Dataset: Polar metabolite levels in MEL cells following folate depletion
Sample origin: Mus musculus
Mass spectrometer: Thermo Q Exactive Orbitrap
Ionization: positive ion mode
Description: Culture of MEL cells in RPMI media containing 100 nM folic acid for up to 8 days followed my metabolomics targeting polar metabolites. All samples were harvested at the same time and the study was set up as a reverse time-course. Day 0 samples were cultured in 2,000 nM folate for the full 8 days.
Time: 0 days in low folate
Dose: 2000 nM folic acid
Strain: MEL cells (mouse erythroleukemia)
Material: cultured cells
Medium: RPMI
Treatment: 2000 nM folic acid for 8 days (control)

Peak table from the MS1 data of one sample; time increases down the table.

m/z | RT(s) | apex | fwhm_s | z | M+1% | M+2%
244.094 | 439 | 4.6e5 | 14 | - | - | -
116.111 | 439 | 4.4e5 | 9 | - | - | -
409.183 | 439 | 2.0e5 | 7 | 1 | 36 | -
148.097 | 439 | 1.7e5 | 38 | - | - | -
420.318 | 439 | 1.6e5 | 148 | - | - | -
417.040 | 439 | 1.3e5 | 107 | - | - | -
255.008 | 439 | 1.2e5 | 10 | - | - | -
103.956 | 439 | 1.1e5 | 18 | - | - | -
220.129 | 439 | 1.1e5 | 9 | - | - | -
260.196 | 439 | 9.5e4 | 15 | - | - | -
309.147 | 439 | 9.1e4 | 5 | - | - | -
292.141 | 439 | 7.5e4 | 7 | - | - | -
316.211 | 439 | 7.4e4 | 7 | - | - | -
283.190 | 439 | 6.5e4 | 7 | - | - | -
295.023 | 439 | 6.2e4 | 7 | - | - | -
292.114 | 439 | 6.0e4 | 7 | - | - | -
297.242 | 439 | 6.0e4 | 9 | - | - | -
310.176 | 440 | 7.8e4 | 18 | - | - | -
242.124 | 441 | 8.0e5 | 18 | - | - | -
337.160 | 441 | 7.9e5 | 21 | 1 | 22 | -
175.071 | 441 | 7.5e5 | 14 | - | - | -
116.078 | 441 | 6.5e5 | 21 | - | - | -
116.102 | 441 | 5.6e5 | 9 | - | - | -
158.045 | 441 | 4.9e5 | 11 | - | - | -
221.017 | 441 | 3.5e5 | 23 | - | - | -
343.259 | 441 | 2.2e5 | 21 | - | - | -
174.998 | 441 | 2.1e5 | 14 | - | - | -
237.147 | 441 | 1.7e5 | 11 | - | - | -
256.175 | 441 | 1.6e5 | 7 | - | - | -
498.281 | 441 | 1.2e5 | 7 | - | - | -
250.050 | 441 | 1.2e5 | 17 | - | - | -
328.161 | 441 | 1.1e5 | 14 | - | - | -
374.043 | 441 | 1.1e5 | 7 | - | - | -
378.357 | 441 | 8.4e4 | 7 | - | - | -
514.314 | 441 | 8.4e4 | 14 | - | - | -
275.258 | 441 | 8.2e4 | 7 | - | - | -
432.280 | 441 | 7.9e4 | 7 | - | - | -
530.274 | 441 | 7.9e4 | 14 | - | - | -
283.201 | 441 | 7.4e4 | 9 | - | - | -
278.064 | 441 | 7.2e4 | 7 | - | - | -
116.063 | 444 | 7.4e5 | 16 | - | - | -
88.076 | 444 | 6.3e5 | 37 | - | - | -
116.061 | 444 | 6.2e5 | 11 | - | - | -
194.117 | 444 | 5.1e5 | 137 | - | - | -
236.070 | 444 | 5.0e5 | 18 | - | - | -
354.202 | 444 | 3.4e5 | 24 | - | - | -
778.514 | 444 | 2.9e5 | 14 | - | - | -
290.134 | 444 | 2.2e5 | 10 | - | - | -
195.044 | 444 | 1.8e5 | 21 | - | - | -
262.091 | 444 | 1.7e5 | 9 | - | - | -
257.124 | 444 | 1.7e5 | 7 | - | - | -
281.135 | 444 | 1.7e5 | 7 | - | - | -
277.198 | 444 | 1.3e5 | 7 | - | - | -
384.144 | 444 | 1.3e5 | 11 | - | - | -
359.253 | 444 | 1.3e5 | 11 | - | - | -
282.221 | 444 | 1.2e5 | 7 | - | - | -
300.216 | 444 | 1.1e5 | 7 | - | - | -
496.419 | 444 | 9.1e4 | 7 | - | - | -
160.034 | 446 | 4.8e5 | 18 | - | - | -
245.113 | 446 | 3.8e5 | 14 | - | - | -
213.054 | 446 | 2.6e5 | 11 | - | - | -
199.180 | 446 | 2.2e5 | 397 | - | - | -
329.097 | 446 | 1.9e5 | 10 | - | - | -
409.270 | 446 | 1.6e5 | 7 | - | - | -
532.384 | 446 | 1.6e5 | 9 | - | - | -
506.347 | 446 | 1.5e5 | 17 | - | - | -
310.107 | 446 | 1.4e5 | 7 | - | - | -
264.106 | 446 | 1.3e5 | 10 | - | - | -
287.196 | 446 | 1.2e5 | 7 | - | - | -
397.379 | 446 | 1.1e5 | 7 | - | - | -
461.107 | 446 | 1.1e5 | 7 | - | - | -
91.743 | 446 | 1.0e5 | 9 | - | - | -
311.269 | 446 | 9.8e4 | 7 | - | - | -
285.199 | 446 | 9.8e4 | 7 | - | - | -
297.079 | 446 | 9.5e4 | 7 | - | - | -
434.142 | 446 | 9.5e4 | 7 | - | - | -
442.243 | 447 | 1.1e5 | 9 | - | - | -
228.086 | 448 | 7.6e5 | 14 | - | - | -
219.019 | 448 | 7.6e5 | 21 | - | - | -
217.118 | 448 | 5.3e5 | 27 | - | - | -
245.233 | 448 | 2.2e5 | 85 | - | - | -
352.060 | 448 | 1.7e5 | 7 | - | - | -
356.279 | 448 | 1.4e5 | 7 | - | - | -
269.081 | 448 | 1.3e5 | 7 | - | - | -
329.154 | 448 | 1.1e5 | 9 | - | - | -
355.206 | 448 | 1.0e5 | 11 | - | - | -
378.132 | 449 | 1.4e5 | 11 | 1 | 6 | -
116.031 | 451 | 6.0e5 | 14 | - | - | -
154.044 | 451 | 4.7e5 | 215 | - | - | -
194.102 | 451 | 3.8e5 | 14 | - | - | -
132.102 | 451 | 3.3e5 | 18 | - | - | -
501.389 | 451 | 2.3e5 | 21 | 1 | 36 | -
389.214 | 451 | 1.6e5 | 6 | - | - | -
347.156 | 451 | 1.4e5 | 10 | - | - | -
279.093 | 451 | 1.2e5 | 7 | - | - | -
428.206 | 451 | 1.1e5 | 7 | - | - | -
326.017 | 451 | 1.1e5 | 7 | - | - | -
507.351 | 451 | 9.9e4 | 7 | - | - | -
394.222 | 451 | 8.8e4 | 7 | - | - | -
278.065 | 451 | 8.6e4 | 7 | - | - | -
116.039 | 453 | 8.0e5 | 11 | - | - | -
786.162 | 453 | 4.9e5 | 21 | - | - | -
307.113 | 453 | 4.9e5 | 9 | 1 | 18 | -
189.123 | 453 | 4.7e5 | 16 | - | - | -
124.087 | 453 | 2.5e5 | 18 | - | - | -
239.148 | 453 | 2.2e5 | 30 | - | - | -
453.404 | 453 | 2.2e5 | 24 | - | - | -
185.165 | 453 | 1.7e5 | 32 | - | - | -
232.092 | 453 | 1.7e5 | 14 | - | - | -
174.998 | 453 | 1.6e5 | 39 | - | - | -
313.143 | 453 | 1.5e5 | 9 | - | - | -
316.211 | 453 | 1.2e5 | 7 | - | - | -
257.124 | 453 | 1.1e5 | 9 | - | - | -
256.175 | 453 | 1.1e5 | 13 | - | - | -
304.149 | 453 | 9.9e4 | 10 | - | - | -
424.363 | 453 | 9.5e4 | 7 | - | - | -
360.362 | 453 | 7.6e4 | 7 | - | - | -
786.598 | 455 | 2.4e5 | 25 | - | - | -
90.091 | 455 | 1.5e5 | 69 | - | - | -
131.118 | 455 | 1.2e5 | 64 | - | - | -
400.254 | 455 | 1.0e5 | 28 | - | - | -
87.092 | 455 | 1.0e5 | 76 | - | - | -
230.139 | 455 | 1.0e5 | 74 | - | - | -
288.253 | 455 | 9.9e4 | 7 | - | - | -
290.268 | 455 | 9.7e4 | 13 | - | - | -
457.111 | 455 | 9.6e4 | 11 | - | - | -
331.002 | 455 | 6.6e4 | 38 | - | - | -
358.222 | 455 | 6.0e4 | 14 | - | - | -
311.148 | 455 | 5.9e4 | 32 | - | - | -
286.116 | 455 | 5.9e4 | 7 | - | - | -
332.185 | 455 | 5.7e4 | 7 | - | - | -
455.170 | 455 | 5.7e4 | 16 | - | - | -
446.298 | 455 | 5.7e4 | 7 | - | - | -
292.284 | 455 | 5.5e4 | 7 | - | - | -
343.233 | 457 | 4.1e5 | 14 | 1 | 6 | -
144.065 | 457 | 1.6e5 | 44 | - | - | -
212.212 | 457 | 1.5e5 | 39 | - | - | -
758.567 | 457 | 1.4e5 | 16 | - | - | -
138.055 | 457 | 1.4e5 | 37 | - | - | -
330.263 | 457 | 1.0e5 | 66 | - | - | -
415.210 | 457 | 8.9e4 | 9 | 1 | 11 | -
100.112 | 457 | 8.1e4 | 53 | - | - | -
332.278 | 457 | 7.8e4 | 7 | - | - | -
388.254 | 457 | 7.2e4 | 7 | - | - | -
356.279 | 457 | 7.2e4 | 9 | - | - | -
442.099 | 457 | 6.7e4 | 7 | - | - | -
279.093 | 457 | 6.4e4 | 21 | - | - | -
282.221 | 457 | 6.1e4 | 7 | - | - | -
310.200 | 457 | 5.9e4 | 5 | - | - | -
104.070 | 460 | 8.1e5 | 16 | - | - | -
130.159 | 460 | 6.7e5 | 90 | - | - | -
229.154 | 460 | 3.0e5 | 18 | - | - | -
156.074 | 460 | 2.5e5 | 14 | - | - | -
156.149 | 460 | 1.7e5 | 60 | - | - | -
116.105 | 460 | 1.6e5 | 9 | - | - | -
324.216 | 460 | 1.4e5 | 60 | 1 | 28 | -
173.081 | 460 | 1.3e5 | 11 | - | - | -
377.112 | 460 | 1.2e5 | 15 | - | - | -
226.045 | 460 | 1.2e5 | 16 | - | - | -
288.203 | 460 | 9.9e4 | 14 | - | - | -
204.063 | 460 | 8.9e4 | 11 | - | - | -
142.123 | 460 | 8.3e4 | 35 | - | - | -
269.211 | 460 | 8.1e4 | 16 | - | - | -
371.128 | 460 | 8.0e4 | 15 | - | - | -
251.981 | 460 | 7.4e4 | 40 | - | - | -
148.025 | 460 | 7.1e4 | 9 | - | - | -
300.645 | 460 | 6.9e4 | 7 | - | - | -
308.134 | 460 | 6.4e4 | 21 | - | - | -
281.174 | 460 | 6.0e4 | 21 | - | - | -
404.148 | 461 | 2.1e5 | 25 | 1 | 22 | -
123.044 | 462 | 7.1e5 | 16 | - | - | -
147.044 | 462 | 4.8e5 | 16 | - | - | -
422.159 | 462 | 4.3e5 | 29 | 1 | 19 | -
119.049 | 462 | 3.8e5 | 16 | - | - | -
263.076 | 462 | 2.8e5 | 20 | 1 | 12 | -
130.067 | 462 | 2.5e5 | 11 | - | - | -
123.055 | 462 | 2.2e5 | 78 | - | - | -
333.169 | 462 | 2.0e5 | 10 | 1 | 4 | -
182.090 | 462 | 1.5e5 | 9 | - | - | -
171.074 | 462 | 1.5e5 | 14 | - | - | -
127.076 | 462 | 1.5e5 | 14 | - | - | -
103.955 | 462 | 1.3e5 | 53 | - | - | -
428.275 | 462 | 1.3e5 | 61 | - | - | -
142.096 | 462 | 9.0e4 | 14 | - | - | -
261.054 | 462 | 8.5e4 | 15 | - | - | -
126.055 | 462 | 8.5e4 | 58 | - | - | -
183.078 | 462 | 8.1e4 | 11 | - | - | -
385.219 | 462 | 8.1e4 | 16 | - | - | -
193.002 | 462 | 6.6e4 | 51 | - | - | -
117.138 | 462 | 5.6e4 | 18 | - | - | -
358.295 | 463 | 6.1e4 | 32 | - | - | -
146.980 | 464 | 7.4e5 | 114 | - | - | -
267.155 | 464 | 4.3e5 | 35 | 1 | 15 | -
72.081 | 464 | 4.1e5 | 51 | - | - | -
189.179 | 464 | 2.2e5 | 58 | - | - | -
708.511 | 464 | 1.7e5 | 64 | - | - | -
200.164 | 464 | 1.6e5 | 74 | - | - | -
146.081 | 464 | 1.4e5 | 18 | - | - | -
148.097 | 464 | 1.3e5 | 71 | - | - | -
185.184 | 464 | 1.1e5 | 39 | - | - | -
358.201 | 464 | 9.7e4 | 52 | - | - | -
144.096 | 464 | 9.6e4 | 14 | - | - | -
255.008 | 464 | 9.4e4 | 47 | - | - | -
194.113 | 464 | 9.3e4 | 11 | - | - | -
227.175 | 464 | 8.3e4 | 64 | - | - | -
221.113 | 464 | 7.2e4 | 21 | - | - | -
234.097 | 464 | 7.2e4 | 12 | - | - | -
444.140 | 464 | 7.1e4 | 26 | - | - | -
346.258 | 464 | 7.1e4 | 6 | - | - | -
350.326 | 464 | 6.9e4 | 16 | - | - | -
260.196 | 464 | 6.6e4 | 21 | - | - | -
214.126 | 464 | 6.5e4 | 37 | - | - | -
168.065 | 464 | 6.4e4 | 28 | - | - | -
437.345 | 464 | 6.1e4 | 58 | - | - | -
183.168 | 464 | 6.0e4 | 32 | - | - | -
143.154 | 467 | 1.7e5 | 60 | - | - | -
186.149 | 467 | 1.2e5 | 76 | - | - | -
140.126 | 467 | 1.2e5 | 58 | - | - | -
189.087 | 467 | 1.1e5 | 21 | - | - | -
212.164 | 467 | 8.7e4 | 69 | - | - | -
331.160 | 467 | 8.1e4 | 11 | - | - | -
145.985 | 467 | 7.5e4 | 44 | - | - | -
435.208 | 467 | 7.3e4 | 33 | - | - | -
83.060 | 467 | 7.2e4 | 62 | - | - | -
169.133 | 467 | 7.0e4 | 11 | - | - | -
234.982 | 467 | 6.8e4 | 16 | - | - | -
128.071 | 467 | 6.2e4 | 42 | - | - | -
227.102 | 467 | 6.2e4 | 14 | - | - | -
364.117 | 468 | 2.0e5 | 14 | 1 | 23 | -
128.953 | 469 | 1.0e5 | 39 | - | - | -
460.269 | 469 | 8.6e4 | 64 | - | - | -
166.107 | 469 | 6.2e4 | 9 | - | - | -
431.384 | 471 | 2.3e5 | 66 | 1 | 34 | -
235.128 | 471 | 1.7e5 | 18 | - | - | -
404.130 | 471 | 1.6e5 | 27 | 1 | 9 | -
369.213 | 471 | 1.4e5 | 28 | - | - | -
217.154 | 471 | 1.3e5 | 16 | - | - | -
709.514 | 471 | 1.1e5 | 51 | - | - | -
158.117 | 471 | 8.2e4 | 62 | - | - | -
116.076 | 471 | 8.2e4 | 9 | - | - | -
647.458 | 471 | 8.2e4 | 62 | - | - | -
116.107 | 471 | 7.2e4 | 48 | - | - | -
680.479 | 471 | 6.4e4 | 51 | - | - | -
371.326 | 471 | 6.1e4 | 64 | - | - | -
273.253 | 474 | 3.5e5 | 64 | 1 | 18 | -
139.018 | 474 | 2.2e5 | 55 | - | - | -
149.013 | 474 | 1.3e5 | 39 | - | - | -
150.112 | 474 | 1.1e5 | 64 | - | - | -
235.913 | 474 | 1.0e5 | 46 | - | - | -
224.058 | 476 | 2.7e5 | 18 | - | - | -
261.144 | 476 | 1.0e5 | 20 | - | - | -
832.113 | 476 | 9.0e4 | 14 | - | - | -
360.977 | 476 | 8.9e4 | 58 | - | - | -
146.117 | 476 | 7.9e4 | 16 | - | - | -
136.022 | 476 | 6.1e4 | 48 | - | - | -
405.570 | 477 | 1.5e5 | 16 | 2 | 34 | -
214.180 | 478 | 2.2e5 | 74 | - | - | -
244.190 | 478 | 2.1e5 | 74 | - | - | -
417.209 | 478 | 1.6e5 | 12 | 1 | 8 | -
416.553 | 478 | 8.9e4 | 7 | 2 | 32 | -
143.040 | 478 | 8.4e4 | 46 | - | - | -
259.238 | 478 | 8.3e4 | 61 | - | - | -
129.139 | 478 | 7.2e4 | 55 | - | - | -
359.203 | 478 | 6.8e4 | 18 | - | - | -
177.087 | 478 | 6.8e4 | 46 | - | - | -
424.543 | 478 | 5.7e4 | 12 | - | - | -
371.113 | 481 | 1.2e5 | 14 | - | - | -
218.113 | 481 | 1.1e5 | 18 | - | - | -
403.182 | 481 | 5.9e4 | 9 | - | - | -
163.133 | 481 | 5.8e4 | 35 | - | - | -
162.998 | 481 | 5.7e4 | 39 | - | - | -
151.012 | 481 | 5.6e4 | 30 | - | - | -
257.026 | 482 | 6.0e4 | 20 | - | - | -
366.132 | 483 | 4.7e5 | 12 | 1 | 14 | 3
254.123 | 483 | 1.0e5 | 16 | - | - | -
343.161 | 483 | 7.4e4 | 16 | - | - | -
383.103 | 483 | 7.0e4 | 28 | - | - | -
253.129 | 483 | 6.4e4 | 13 | - | - | -
401.114 | 484 | 2.1e5 | 29 | 1 | 21 | -
274.187 | 484 | 9.0e4 | 20 | - | - | -
385.128 | 485 | 6.9e5 | 14 | 1 | 13 | 3
213.123 | 485 | 5.0e5 | 71 | - | - | -
89.034 | 485 | 3.4e5 | 16 | - | - | -
217.191 | 485 | 1.1e5 | 58 | - | - | -
362.086 | 485 | 7.9e4 | 13 | - | - | -
161.038 | 485 | 7.5e4 | 16 | - | - | -
240.108 | 485 | 6.9e4 | 14 | - | - | -
170.117 | 487 | 6.7e4 | 55 | - | - | -
284.134 | 487 | 6.5e4 | 37 | - | - | -
148.025 | 487 | 5.7e4 | 48 | - | - | -
198.089 | 490 | 5.5e5 | 14 | - | - | -
147.168 | 490 | 1.1e5 | 60 | - | - | -
234.982 | 490 | 6.1e4 | 14 | - | - | -
147.022 | 492 | 1.2e5 | 37 | - | - | -
249.108 | 492 | 1.1e5 | 14 | - | - | -
153.051 | 492 | 6.0e4 | 39 | - | - | -
244.129 | 494 | 6.9e5 | 19 | 1 | 13 | -
174.095 | 494 | 3.0e5 | 16 | - | - | -
318.129 | 494 | 1.7e5 | 15 | 1 | 6 | -
355.233 | 494 | 9.5e4 | 15 | - | - | -
950.599 | 494 | 6.9e4 | 23 | 3 | 246 | -
300.645 | 494 | 5.6e4 | 30 | - | - | -
170.129 | 497 | 7.4e5 | 28 | - | - | -
172.067 | 497 | 6.0e5 | 14 | - | - | -
124.087 | 497 | 2.0e5 | 69 | - | - | -
358.979 | 497 | 1.8e5 | 55 | - | - | -
230.006 | 497 | 1.7e5 | 58 | - | - | -
951.155 | 497 | 1.0e5 | 18 | - | - | -
188.035 | 497 | 8.9e4 | 12 | - | - | -
243.108 | 497 | 8.3e4 | 18 | - | - | -
149.027 | 497 | 5.8e4 | 9 | - | - | -
288.118 | 499 | 3.3e5 | 16 | 1 | 11 | -
415.042 | 499 | 2.3e5 | 317 | - | - | -
436.342 | 499 | 2.0e5 | 63 | - | - | -
236.149 | 499 | 1.7e5 | 18 | - | - | -
123.040 | 499 | 1.6e5 | 55 | - | - | -
290.123 | 499 | 1.3e5 | 23 | - | - | -
951.043 | 499 | 1.1e5 | 25 | - | - | -
195.088 | 499 | 9.5e4 | 28 | - | - | -
464.373 | 499 | 8.6e4 | 62 | - | - | -
295.023 | 499 | 6.3e4 | 35 | - | - | -
218.987 | 499 | 5.8e4 | 14 | - | - | -
286.212 | 499 | 5.7e4 | 58 | - | - | -
218.077 | 499 | 5.7e4 | 9 | - | - | -
97.991 | 501 | 3.7e5 | 78 | - | - | -
158.154 | 501 | 2.7e5 | 57 | - | - | -
380.112 | 501 | 1.7e5 | 13 | 1 | 19 | -
950.710 | 501 | 1.4e5 | 14 | - | - | -
245.042 | 501 | 1.4e5 | 37 | - | - | -
306.144 | 501 | 1.0e5 | 9 | - | - | -
289.248 | 501 | 9.8e4 | 59 | - | - | -
247.129 | 501 | 9.3e4 | 23 | - | - | -
224.113 | 501 | 8.1e4 | 14 | - | - | -
171.132 | 501 | 7.6e4 | 28 | - | - | -
228.123 | 501 | 6.7e4 | 44 | - | - | -
203.102 | 504 | 4.9e5 | 18 | - | - | -
279.118 | 504 | 2.9e5 | 14 | 1 | 12 | -
230.027 | 504 | 2.4e5 | 51 | - | - | -
406.132 | 504 | 1.2e5 | 17 | 1 | 8 | -
168.077 | 504 | 1.1e5 | 23 | - | - | -
151.096 | 504 | 9.2e4 | 67 | - | - | -
410.103 | 504 | 8.4e4 | 14 | - | - | -
402.094 | 504 | 8.1e4 | 12 | - | - | -
178.123 | 504 | 7.6e4 | 48 | - | - | -
316.284 | 504 | 7.2e4 | 62 | - | - | -
254.175 | 504 | 6.6e4 | 58 | - | - | -
166.107 | 504 | 5.9e4 | 32 | - | - | -
246.001 | 506 | 6.0e4 | 18 | - | - | -
285.013 | 507 | 1.7e5 | 10 | - | - | -
574.094 | 508 | 5.6e5 | 18 | 1 | 18 | -
173.021 | 508 | 4.7e5 | 12 | - | - | -
213.016 | 508 | 3.6e5 | 16 | - | - | -
106.086 | 508 | 3.2e5 | 23 | - | - | -
291.021 | 508 | 2.4e5 | 12 | 1 | 4 | -
98.984 | 508 | 2.0e5 | 14 | - | - | -
351.031 | 508 | 1.6e5 | 10 | - | - | -
298.096 | 508 | 1.2e5 | 67 | - | - | -
273.054 | 508 | 1.1e5 | 12 | - | - | -
230.042 | 508 | 9.6e4 | 14 | - | - | -
186.196 | 508 | 9.5e4 | 60 | - | - | -
164.995 | 508 | 9.1e4 | 9 | - | - | -
374.155 | 508 | 7.4e4 | 14 | - | - | -
325.035 | 508 | 7.1e4 | 9 | - | - | -
347.016 | 508 | 6.8e4 | 8 | - | - | -
373.013 | 508 | 6.5e4 | 13 | - | - | -
285.004 | 508 | 6.2e4 | 12 | - | - | -
441.155 | 508 | 5.9e4 | 12 | - | - | -
285.181 | 508 | 5.6e4 | 21 | - | - | -
345.188 | 509 | 2.0e5 | 15 | - | - | -
362.119 | 509 | 8.6e4 | 29 | - | - | -
136.062 | 511 | 2.8e5 | 80 | - | - | -
163.053 | 511 | 2.4e5 | 74 | - | - | -
260.160 | 511 | 2.3e5 | 10 | - | - | -
102.128 | 511 | 1.6e5 | 67 | - | - | -
372.238 | 511 | 1.3e5 | 62 | 1 | 22 | -
277.199 | 511 | 1.0e5 | 57 | - | - | -
330.129 | 511 | 9.6e4 | 14 | - | - | -
200.128 | 511 | 6.3e4 | 42 | - | - | -
344.315 | 511 | 6.0e4 | 26 | - | - | -
284.196 | 513 | 6.9e5 | 61 | 1 | 15 | -
257.153 | 513 | 2.9e5 | 7 | - | - | -
339.264 | 513 | 2.8e5 | 60 | 1 | 23 | -
267.072 | 513 | 1.8e5 | 10 | - | - | -
364.135 | 513 | 1.7e5 | 33 | - | - | -
185.056 | 513 | 1.3e5 | 14 | - | - | -
348.140 | 513 | 9.8e4 | 13 | - | - | -
392.119 | 513 | 9.7e4 | 14 | - | - | -
352.117 | 513 | 9.4e4 | 13 | - | - | -
429.208 | 513 | 8.3e4 | 18 | - | - | -
375.187 | 513 | 8.3e4 | 9 | - | - | -
402.218 | 513 | 7.5e4 | 14 | - | - | -
358.233 | 513 | 6.8e4 | 21 | - | - | -
356.243 | 513 | 6.6e4 | 64 | - | - | -
270.119 | 513 | 6.5e4 | 9 | - | - | -
419.213 | 513 | 6.2e4 | 11 | - | - | -
375.198 | 514 | 1.9e5 | 17 | - | - | -
405.197 | 514 | 1.6e5 | 11 | 1 | 25 | -
295.113 | 514 | 6.0e4 | 8 | - | - | -
214.032 | 515 | 6.6e5 | 58 | - | - | -
327.129 | 515 | 6.6e5 | 11 | 1 | 12 | -
